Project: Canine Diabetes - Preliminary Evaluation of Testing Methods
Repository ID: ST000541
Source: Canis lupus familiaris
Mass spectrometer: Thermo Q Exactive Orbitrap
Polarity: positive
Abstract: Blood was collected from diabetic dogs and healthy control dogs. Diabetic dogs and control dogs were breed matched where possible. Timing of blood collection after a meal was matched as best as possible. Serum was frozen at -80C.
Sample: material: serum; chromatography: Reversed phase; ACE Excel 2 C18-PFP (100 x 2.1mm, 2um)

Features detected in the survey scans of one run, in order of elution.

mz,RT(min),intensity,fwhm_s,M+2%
485.6786,12.06,1.0e5,11,-
476.8418,12.07,1.8e5,10,-
183.1376,12.07,9.4e4,43,-
593.9144,12.07,8.6e4,11,-
185.1532,12.08,2.6e5,5,-
209.1894,12.08,1.0e5,6,-
465.8195,12.10,1.5e5,10,-
181.0856,12.10,1.3e5,3,-
219.1374,12.10,1.0e5,3,-
582.8926,12.10,9.2e4,9,-
277.1791,12.11,7.1e5,3,-
230.2472,12.11,6.4e5,3,-
262.1430,12.11,3.0e5,3,-
89.0080,12.11,2.8e5,3,-
571.9022,12.11,1.1e5,10,-
697.4884,12.11,1.0e5,11,-
446.3148,12.11,9.3e4,11,-
463.3418,12.12,4.9e5,12,-
580.4156,12.12,2.9e5,13,-
454.8286,12.12,1.7e5,12,-
675.4680,12.12,1.2e5,12,-
560.8801,12.15,9.6e4,12,-
216.0957,12.16,2.1e5,3,-
674.5039,12.16,2.0e5,11,-
333.1662,12.16,1.5e5,3,-
443.8065,12.16,1.3e5,10,-
424.3016,12.16,1.0e5,10,-
223.1687,12.16,7.4e4,4,-
171.1376,12.18,5.9e5,5,-
558.4019,12.18,4.0e5,11,-
153.1270,12.18,1.7e5,4,-
432.8153,12.18,1.7e5,11,-
441.3286,12.19,4.3e5,11,-
536.8906,12.19,3.0e5,10,-
209.1531,12.19,2.5e5,5,-
186.2212,12.19,2.5e5,3,-
290.2681,12.19,1.5e5,3,-
227.2000,12.19,1.4e5,4,-
549.8886,12.19,1.3e5,11,-
675.9771,12.19,1.1e5,10,-
342.2628,12.19,9.7e4,5,-
534.3756,12.19,8.9e4,9,-
864.6242,12.19,8.6e4,12,-
505.0258,12.19,8.2e4,10,-
653.4623,12.21,2.0e5,12,-
538.8668,12.21,1.1e5,12,-
135.0801,12.21,8.1e4,8,-
285.2039,12.22,7.5e4,4,-
536.3896,12.23,4.4e5,11,-
89.5066,12.25,8.8e5,10,-
419.3156,12.25,2.9e5,11,-
631.4454,12.25,2.3e5,11,-
630.4778,12.25,1.9e5,11,-
484.3834,12.25,1.6e5,7,-
527.8758,12.25,1.5e5,10,-
820.5983,12.25,1.5e5,11,-
622.9358,12.25,7.9e4,9,-
402.2887,12.25,7.4e4,8,-
514.3764,12.26,4.5e5,11,-
89.0081,12.26,3.1e5,13,-
376.2011,12.26,1.9e5,5,-
505.8629,12.26,1.8e5,11,-
410.8023,12.26,1.5e5,9,-
421.7932,12.26,1.2e5,11,-
92.5031,12.28,1.0e5,6,-
497.3497,12.28,7.6e4,11,-
610.4398,12.28,7.5e4,11,-
91.0084,12.29,1.3e5,40,-
73.5316,12.29,8.8e4,20,-
490.3501,12.29,7.5e4,9,-
540.4097,12.30,2.6e5,6,-
609.4364,12.32,2.7e5,11,-
516.8539,12.32,1.2e5,11,-
553.7245,12.32,1.0e5,9,-
600.9225,12.32,9.7e4,11,-
373.2939,12.33,1.3e5,3,-
413.2865,12.33,1.3e5,3,-
122.0711,12.34,1.2e5,106,-
255.1950,12.34,1.1e5,4,-
277.1770,12.34,1.0e5,5,-
129.1273,12.36,6.7e5,4,-
327.0072,12.36,2.6e5,4,-
329.0042,12.36,2.2e5,4,-
111.1165,12.36,1.9e5,4,-
483.8497,12.36,1.8e5,12,-
776.5724,12.36,1.7e5,10,-
183.1741,12.36,1.5e5,11,-
92.5031,12.36,1.0e5,3,-
589.9006,12.36,8.2e4,11,-
492.3632,12.37,4.8e5,12,-
587.4219,12.37,3.1e5,10,-
578.9097,12.37,1.2e5,9,-
494.8409,12.37,1.2e5,11,-
704.4956,12.37,9.8e4,12,-
475.3364,12.37,7.8e4,9,-
89.0081,12.38,3.5e5,9,-
357.2778,12.38,2.3e5,3,-
682.4839,12.38,1.4e5,13,-
177.0543,12.40,6.2e5,4,-
223.0959,12.40,5.9e5,4,-
